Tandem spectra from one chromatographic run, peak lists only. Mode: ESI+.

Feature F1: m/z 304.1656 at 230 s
mass/charge	81.073	84.078	85.065	95.086	100.040	120.079	129.102	146.060	147.113	170.057	185.081	188.069	189.072	205.096	243.119	256.988	302.196	304.168
Abund	9	7	8	13	7	7	10	20	14	7	6	54	10	36	7	7	100	71

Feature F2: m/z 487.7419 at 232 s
mass/charge	86.094	120.080	129.099	136.073	155.079	156.075	201.133	217.073	237.133	244.122	358.108	415.732	484.941	485.225	485.274	485.747	486.231	487.740
Abund	43	20	15	15	17	15	14	13	13	13	16	14	26	19	32	14	14	100

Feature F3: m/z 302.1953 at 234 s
mass/charge	81.068	85.027	86.068	87.116	99.079	117.089	120.077	154.079	168.086	174.068	185.095	221.138	227.131	243.120	283.166	294.820	300.176	302.197
Abund	8	5	3	3	10	3	3	4	4	4	3	3	3	7	4	5	6	100

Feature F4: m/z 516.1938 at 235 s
mass/charge	84.041	84.079	86.097	129.099	141.104	171.075	183.146	211.146	275.180	318.153	348.651	512.784	513.220	513.273	513.784	514.202	514.251	516.193
Abund	9	22	9	15	16	9	16	10	10	9	10	9	9	18	19	10	21	100

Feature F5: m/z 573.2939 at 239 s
mass/charge	86.095	102.052	120.083	130.050	136.072	202.117	207.103	219.102	310.170	316.190	333.110	430.150	470.251	514.223	528.306	570.274	571.279	573.298
Abund	43	22	31	23	36	28	26	21	21	27	22	22	23	26	32	21	28	100

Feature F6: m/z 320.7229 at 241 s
mass/charge	85.026	86.095	120.082	130.064	142.999	143.116	144.103	156.072	171.109	176.066	197.129	199.144	249.144	260.091	275.145	314.100	319.111	319.165
Abund	34	12	5	47	9	12	21	6	5	7	6	5	6	16	6	5	7	100

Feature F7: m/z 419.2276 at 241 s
mass/charge	86.094	120.077	140.011	146.074	155.077	169.132	175.111	197.124	217.133	245.128	256.097	272.162	327.144	388.171	416.686	417.173	417.221	419.228
Abund	9	26	7	7	7	14	7	7	26	17	8	14	8	9	8	11	19	100

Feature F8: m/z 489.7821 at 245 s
mass/charge	86.095	95.052	127.090	129.104	133.062	144.079	155.079	159.086	183.145	185.090	198.080	213.122	226.160	258.143	388.693	429.911	439.239	489.786
Abund	33	17	19	27	41	19	38	18	31	18	18	54	23	20	23	19	17	100

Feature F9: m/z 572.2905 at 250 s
mass/charge	84.077	86.096	102.051	104.052	129.099	136.075	141.100	185.128	199.106	205.100	215.134	227.102	244.131	251.156	511.235	569.322	570.303	572.294
Abund	18	21	27	30	39	26	18	20	31	18	25	21	32	20	19	23	44	100

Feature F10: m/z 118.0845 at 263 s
mass/charge	98.980	115.053	118.084
Abund	6	15	100

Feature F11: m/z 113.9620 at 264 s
mass/charge	111.967	113.961
Abund	11	100

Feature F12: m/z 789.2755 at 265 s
mass/charge	129.103	227.124	292.124	333.141	345.140	367.214	420.161	464.181	465.180	466.186	482.192	771.264	782.442	785.901	786.391	786.416	787.408	789.278
Abund	29	16	13	22	15	13	18	100	42	15	40	35	16	14	20	23	24	95

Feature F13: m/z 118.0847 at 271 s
mass/charge	98.972	118.084
Abund	15	100

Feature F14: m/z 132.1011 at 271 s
mass/charge	86.002	86.094	87.096	113.057	113.964	120.021	122.019	132.099
Abund	10	47	14	12	21	14	10	100

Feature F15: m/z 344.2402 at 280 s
mass/charge	76.038	86.094	115.053	123.116	126.025	145.049	158.002	183.113	214.061	275.077	276.012	291.068	321.215	330.124	335.687	339.000	342.166	344.240
Abund	14	12	12	16	19	12	12	13	21	12	12	12	12	13	13	12	19	100

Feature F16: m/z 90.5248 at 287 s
mass/charge	77.998	82.995	87.003	88.022
Abund	23	5	100	6

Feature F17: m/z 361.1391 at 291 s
mass/charge	86.098	130.049	168.098	184.946	200.092	209.040	241.092	255.107	270.031	272.109	273.125	275.006	287.135	299.105	301.110	320.997	354.677	361.143
Abund	23	12	13	11	25	15	13	20	14	18	24	15	14	14	27	12	15	100

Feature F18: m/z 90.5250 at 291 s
mass/charge	77.997	79.020	82.997	87.003
Abund	50	14	10	100

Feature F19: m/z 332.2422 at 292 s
mass/charge	85.024	131.084	132.014	155.082	160.026	167.014	184.975	185.007	186.059	195.105	223.167	262.029	276.798	285.050	320.167	330.175	330.226	332.243
Abund	16	10	8	8	14	9	9	7	12	7	8	9	10	7	11	8	16	100

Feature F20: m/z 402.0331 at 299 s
mass/charge	104.054	122.024	133.104	176.985	181.989	209.783	243.102	281.010	281.057	299.057	317.068	361.004	372.164	379.015	380.013	397.018	399.363	400.242
Abund	9	8	8	9	8	9	13	8	10	12	17	69	9	100	8	9	8	15

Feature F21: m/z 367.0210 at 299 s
mass/charge	81.072	87.099	125.930	147.121	159.087	169.975	219.084	227.109	233.148	272.009	277.047	287.063	320.226	342.154	342.977	348.961	359.697	360.137
Abund	18	22	24	22	19	23	33	19	22	18	29	100	20	28	21	27	20	40

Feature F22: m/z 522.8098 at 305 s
mass/charge	86.094	120.080	129.104	159.024	169.133	187.106	283.112	318.132	392.769	415.760	416.265	496.270	498.494	503.654	507.504	515.889	521.253	522.808
Abund	29	44	30	20	23	26	18	20	16	82	31	19	31	17	20	16	34	100

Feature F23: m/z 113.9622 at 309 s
mass/charge	90.947	103.938	113.961
Abund	15	9	100

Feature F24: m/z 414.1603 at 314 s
mass/charge	122.026	174.059	189.037	189.085	205.176	233.120	240.098	254.129	273.095	275.124	284.136	293.139	294.147	299.137	301.134	352.177	411.661	412.189
Abund	100	21	18	18	18	22	19	46	18	38	34	97	17	35	18	17	23	20

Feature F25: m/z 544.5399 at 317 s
mass/charge	84.078	86.096	120.079	136.073	159.092	233.132	251.114	269.123	271.104	370.151	479.267	498.492	498.994	507.498	510.005	527.042	541.255	544.541
Abund	15	27	27	22	16	20	16	16	23	18	18	100	14	14	28	14	26	91

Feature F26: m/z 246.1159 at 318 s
mass/charge	88.036	97.062	117.035	120.985	121.101	142.117	142.950	165.908	180.040	186.824	190.014	195.070	197.003	200.107	203.998	204.070	227.164	246.116
Abund	13	12	9	9	12	14	9	9	14	10	9	12	13	11	11	13	11	100

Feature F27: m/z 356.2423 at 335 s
mass/charge	93.071	130.042	135.109	136.045	137.960	151.110	159.111	179.085	180.949	223.070	227.113	249.066	251.142	296.018	313.120	334.016	348.691	356.244
Abund	10	10	14	23	12	20	12	10	13	11	11	10	15	15	13	13	13	100

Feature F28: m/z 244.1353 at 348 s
mass/charge	120.059	140.136	154.125	177.043	190.061	191.094	207.013	209.040	221.026	221.977	231.091	244.134
Abund	6	6	10	6	8	9	6	9	8	6	13	100

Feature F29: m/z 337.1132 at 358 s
mass/charge	88.017	98.971	153.068	184.072	191.142	224.160	239.877	270.243	277.140	278.976	285.926	291.113	317.214	319.162	319.225	335.183	335.219	337.115
Abund	9	11	11	12	11	9	18	11	18	10	11	16	14	9	9	14	23	100

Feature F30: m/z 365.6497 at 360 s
mass/charge	215.106	216.111	222.118	227.108	234.116	236.115	244.114	245.117	264.125	265.133	266.122	273.131	275.128	282.117	287.127	305.139	306.141	308.979
Abund	8	10	17	8	12	6	7	18	12	6	10	8	46	8	7	100	16	6

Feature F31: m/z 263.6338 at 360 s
mass/charge	115.055	133.089	151.146	167.012	182.048	190.987	197.942	204.056	210.976	212.074	213.964	214.215	215.998	222.076	242.989	249.114	252.121	262.116
Abund	45	45	39	40	48	52	31	39	37	48	44	100	58	45	55	31	58	60

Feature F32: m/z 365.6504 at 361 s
mass/charge	167.864	187.993	215.109	222.110	224.115	234.114	245.116	264.123	266.118	275.128	278.264	281.124	282.109	287.129	305.139	306.142	315.145	318.673
Abund	11	9	14	14	18	45	30	27	25	64	9	13	9	13	100	17	11	9

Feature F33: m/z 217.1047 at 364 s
mass/charge	96.923	138.994	143.951	153.104	157.085	159.007	173.059	173.979	174.953	175.949	176.978	193.057	194.982	195.018	197.058	200.093	208.080	217.107
Abund	9	8	7	14	6	12	7	12	7	7	8	10	8	6	10	8	11	100

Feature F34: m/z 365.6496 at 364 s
mass/charge	100.109	104.107	149.097	159.120	186.993	194.120	222.117	253.073	257.127	266.123	269.120	270.122	275.128	283.130	287.133	305.142	306.123	347.218
Abund	18	17	21	17	17	29	23	16	22	17	24	18	35	16	30	100	17	32

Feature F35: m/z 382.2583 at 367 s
mass/charge	85.027	129.989	132.047	143.083	145.045	157.043	187.149	222.014	229.104	232.112	255.126	264.267	282.276	342.240	350.124	366.035	380.239	382.260
Abund	43	24	21	22	21	26	24	22	25	34	21	29	26	21	21	22	29	100

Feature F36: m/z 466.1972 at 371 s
mass/charge	166.081	200.097	210.072	212.097	285.120	291.119	296.156	297.123	299.137	332.134	334.153	343.130	361.949	375.103	393.169	406.174	407.180	466.195
Abund	5	6	6	5	6	5	6	13	8	7	5	10	6	5	6	8	7	100

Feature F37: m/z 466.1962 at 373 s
mass/charge	131.092	135.000	146.044	189.031	205.100	225.099	231.156	256.026	267.049	271.085	291.114	332.149	402.203	405.978	407.184	463.880	464.236	466.201
Abund	10	9	11	10	11	9	10	13	10	9	17	11	16	12	12	11	13	100

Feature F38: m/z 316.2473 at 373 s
mass/charge	85.028	125.052	148.020	153.051	195.123	197.133	200.114	203.182	213.127	239.051	253.144	257.180	258.984	274.977	278.244	314.226	314.275	316.250
Abund	17	10	8	9	9	8	9	10	8	7	7	12	9	11	10	14	13	100

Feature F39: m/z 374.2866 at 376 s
mass/charge	85.027	99.050	117.992	145.105	158.968	159.112	174.132	177.123	195.134	195.171	308.905	314.141	317.092	355.179	355.234	355.266	356.261	374.288
Abund	14	5	5	5	5	5	7	5	5	12	5	5	5	5	6	18	13	100

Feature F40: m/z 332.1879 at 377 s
mass/charge	83.086	109.065	120.993	121.101	135.077	144.097	151.061	187.081	195.081	212.106	228.929	230.122	245.192	286.184	312.033	315.171	321.705	332.186
Abund	5	8	4	6	7	5	8	4	5	6	4	9	4	11	5	4	4	100

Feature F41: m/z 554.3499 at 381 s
mass/charge	86.101	104.105	131.090	184.074	185.167	203.146	323.252	361.288	379.295	397.305	452.237	500.315	501.327	534.316	536.331	552.327	552.731	554.349
Abund	6	46	7	66	6	7	6	13	9	6	11	10	5	18	8	96	5	100

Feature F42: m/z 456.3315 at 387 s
mass/charge	79.054	81.072	147.115	251.934	293.048	311.324	372.133	373.120	379.055	383.126	403.170	408.169	413.244	413.394	433.040	447.524	454.323	456.333
Abund	8	7	9	8	8	7	8	8	8	8	7	7	8	8	9	7	14	100

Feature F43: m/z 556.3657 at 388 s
mass/charge	109.098	126.021	184.070	197.131	251.179	281.226	331.186	336.875	343.261	363.302	484.323	502.227	502.332	538.363	540.280	553.289	554.291	556.367
Abund	11	10	11	9	12	15	10	10	10	24	11	9	10	12	12	22	34	100

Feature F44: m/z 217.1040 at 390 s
mass/charge	91.055	98.975	122.100	133.929	136.918	140.993	142.954	145.910	148.005	173.985	177.005	180.974	181.059	189.167	193.020	193.997	215.083	217.105
Abund	6	13	5	8	4	8	5	7	6	5	10	8	8	12	7	5	9	100

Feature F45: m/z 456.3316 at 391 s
mass/charge	85.027	95.085	175.037	175.127	188.148	206.985	281.961	302.988	332.014	362.111	385.143	388.065	394.192	398.915	428.687	431.026	454.310	456.331
Abund	12	6	4	4	4	4	4	4	5	6	4	4	5	5	4	4	4	100

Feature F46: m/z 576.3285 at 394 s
mass/charge	121.063	149.024	184.072	226.140	309.048	327.131	456.763	489.921	490.270	525.502	533.238	540.294	541.303	543.394	558.287	559.341	574.302	576.328
Abund	6	6	72	6	6	6	7	6	7	6	6	8	7	6	8	6	15	100

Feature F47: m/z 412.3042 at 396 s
mass/charge	81.068	85.027	95.055	109.101	123.115	131.958	164.071	253.142	257.953	285.994	287.109	299.153	311.021	335.220	341.156	348.720	381.067	412.306
Abund	10	8	8	7	13	5	5	4	7	4	6	9	5	6	8	5	5	100

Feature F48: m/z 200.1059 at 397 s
mass/charge	98.974	101.064	106.065	116.971	139.997	152.183	158.012	158.959	168.011	175.984	177.007	177.967	177.991	182.957	187.973	195.012	196.016	200.106
Abund	12	6	4	5	5	6	4	4	4	9	5	5	5	4	4	5	4	100

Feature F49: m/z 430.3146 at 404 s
mass/charge	85.026	125.089	144.103	156.073	171.148	184.072	185.155	223.209	287.222	297.226	298.992	325.235	338.958	339.123	343.990	351.958	411.291	430.315
Abund	10	5	5	7	6	6	5	8	12	6	6	5	6	5	5	7	13	100

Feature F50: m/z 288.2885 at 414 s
mass/charge	106.085	110.067	112.992	130.044	139.000	172.953	175.154	184.788	210.987	221.002	236.145	242.247	258.023	264.072	272.247	273.202	278.147	288.288
Abund	5	2	2	3	3	2	3	3	4	4	5	6	5	3	3	4	3	100

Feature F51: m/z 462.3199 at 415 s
mass/charge	129.061	132.009	144.097	151.143	184.068	216.863	262.148	265.142	281.010	302.226	314.921	332.826	359.087	397.419	459.225	459.679	460.317	462.327
Abund	12	12	13	14	21	13	15	12	13	19	12	13	13	12	12	14	15	100

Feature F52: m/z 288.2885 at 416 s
mass/charge	88.076	104.114	106.085	109.099	116.070	118.074	125.064	128.057	161.956	171.004	178.029	184.119	200.927	217.992	241.233	264.962	270.283	288.291
Abund	7	9	12	7	8	7	7	7	7	7	7	9	7	7	6	9	8	100

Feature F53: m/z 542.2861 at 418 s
mass/charge	95.009	119.091	184.068	185.074	276.958	383.278	383.329	495.245	498.490	498.991	504.357	507.493	521.327	522.364	524.268	539.110	540.274	540.365
Abund	17	20	37	17	19	19	20	16	19	22	18	20	19	31	100	34	19	25

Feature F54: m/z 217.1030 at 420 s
mass/charge	77.057	83.084	96.087	100.984	116.995	128.986	135.926	152.973	153.977	167.039	171.035	175.983	176.022	176.090	183.015	187.083	192.971	217.102
Abund	10	10	8	7	9	8	8	17	11	7	6	9	11	12	9	9	8	100

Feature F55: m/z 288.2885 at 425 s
mass/charge	106.085	113.057	119.084	155.994	180.962	184.070	212.962	213.183	243.036	243.980	244.149	255.031	256.001	257.105	258.981	270.995	277.008	288.289
Abund	15	5	7	8	3	5	5	5	4	6	5	6	6	6	5	5	5	100

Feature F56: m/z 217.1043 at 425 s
mass/charge	83.087	131.005	144.040	157.009	163.016	173.972	176.951	183.014	188.113	192.970	192.998	196.097	217.102
Abund	10	14	9	10	9	7	7	8	11	4	13	16	100

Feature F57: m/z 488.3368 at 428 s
mass/charge	85.027	119.083	129.069	145.099	157.022	173.127	185.130	249.002	285.111	295.081	371.083	372.907	470.333	471.321	476.714	480.250	486.326	488.336
Abund	17	10	5	5	5	5	6	5	5	5	5	5	14	12	5	5	5	100

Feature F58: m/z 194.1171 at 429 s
mass/charge	120.077	133.082	133.929	135.002	136.933	143.091	157.031	163.067	178.988	191.060
Abund	51	60	100	73	44	58	93	60	36	62

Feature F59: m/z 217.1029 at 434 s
mass/charge	125.129	132.957	133.930	133.965	134.962	146.064	148.994	151.941	158.972	159.975	176.996	178.093	192.973	193.011	205.011	206.997	211.065	217.105
Abund	11	16	10	8	9	12	18	19	10	9	17	10	11	10	12	10	10	100

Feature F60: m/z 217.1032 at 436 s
mass/charge	98.971	132.939	155.972	158.016	158.992	159.009	160.086	195.015	198.044	215.092	217.102
Abund	17	12	6	7	4	8	10	8	9	7	100

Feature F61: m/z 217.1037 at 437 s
mass/charge	128.984	133.104	133.919	136.078	136.919	142.953	153.926	157.010	169.992	174.955	176.961	186.097	190.023	217.102
Abund	6	8	8	8	10	6	6	16	5	10	7	8	13	100

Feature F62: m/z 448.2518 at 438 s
mass/charge	97.069	107.087	131.083	145.102	147.117	161.134	175.150	184.075	185.128	190.132	216.055	267.163	307.227	355.960	393.277	394.279	411.288	429.298
Abund	20	34	23	46	36	32	20	45	29	22	24	25	35	22	24	30	100	50

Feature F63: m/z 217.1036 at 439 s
mass/charge	91.051	98.961	122.956	134.961	145.015	146.997	150.007	151.942	155.045	174.973	175.031	176.999	193.014	196.090	217.106
Abund	10	14	11	10	9	7	12	22	11	10	12	20	7	12	100

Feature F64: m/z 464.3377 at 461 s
mass/charge	85.028	104.105	124.998	166.060	184.072	450.292	464.336
Abund	4	33	9	5	100	7	23

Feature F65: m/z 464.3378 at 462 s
mass/charge	85.028	104.106	124.998	166.061	184.072	285.239	450.298	464.338
Abund	4	27	12	5	100	5	8	20

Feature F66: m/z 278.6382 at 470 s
mass/charge	91.054	95.084	133.100	146.017	153.991	160.809	170.909	174.992	187.152	189.943	197.976	231.099	240.092	241.068	243.930	251.072	253.062	277.001
Abund	76	88	78	75	88	69	67	100	75	82	63	71	63	76	63	65	80	65

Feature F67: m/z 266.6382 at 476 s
mass/charge	104.105	112.991	115.960	118.919	130.032	136.929	162.947	184.073	192.953	201.989	228.983	236.097	236.847	237.096	238.227	240.094	251.207	255.104
Abund	50	39	23	24	29	100	33	98	47	27	37	44	34	27	27	24	25	25

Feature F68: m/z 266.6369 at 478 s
mass/charge	86.043	88.037	112.991	121.098	136.929	156.884	158.041	160.044	162.947	189.062	192.955	207.048	210.969	228.973	236.982	239.928	247.155	255.128
Abund	34	100	35	27	85	33	58	35	36	30	60	29	34	33	42	28	31	28

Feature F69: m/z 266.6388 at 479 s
mass/charge	83.021	86.095	88.040	112.052	118.914	136.063	154.893	169.047	184.070	198.976	199.069	201.042	203.885	210.960	224.095	240.100	242.005	254.098
Abund	39	42	53	51	54	36	56	47	73	47	44	49	54	78	54	100	36	46

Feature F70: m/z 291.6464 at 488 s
mass/charge	79.057	80.063	81.068	97.097	109.107	124.999	136.934	162.944	180.961	180.990	184.068	209.086	221.077	228.979	240.100	246.131	270.141	285.962
Abund	32	26	24	26	31	46	36	34	28	23	65	28	24	34	100	27	33	29

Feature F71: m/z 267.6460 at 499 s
mass/charge	86.092	87.047	87.101	95.086	104.111	118.919	125.000	136.933	155.023	158.037	162.944	163.957	166.061	180.958	184.073	240.098	241.101	249.141
Abund	10	7	10	8	8	16	29	18	8	13	15	8	10	21	50	100	14	9

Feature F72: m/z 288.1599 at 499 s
mass/charge	112.989	121.020	124.997	149.012	162.944	176.961	180.957	184.072	197.027	198.963	240.098	258.005	259.112	267.792	268.146	273.701	277.152	286.311
Abund	9	8	15	7	9	7	8	100	10	7	84	7	7	7	43	6	41	10

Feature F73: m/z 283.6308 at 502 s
mass/charge	109.102	118.919	136.931	140.068	154.940	158.019	192.958	195.075	209.007	210.058	210.967	216.075	221.087	228.975	230.861	232.866	233.079	250.098
Abund	8	53	100	10	23	11	36	12	9	10	56	15	11	15	10	9	12	10

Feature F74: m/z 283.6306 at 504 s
mass/charge	95.086	136.932	137.131	150.072	154.940	180.956	192.940	198.002	207.049	207.124	210.961	211.053	243.136	244.023	251.101	253.068	253.111	256.145
Abund	22	100	31	44	53	29	29	32	22	30	25	33	75	30	38	24	38	35

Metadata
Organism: Mus musculus
Acquired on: maXis
Run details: health: autism spectrum disorder model
Dataset: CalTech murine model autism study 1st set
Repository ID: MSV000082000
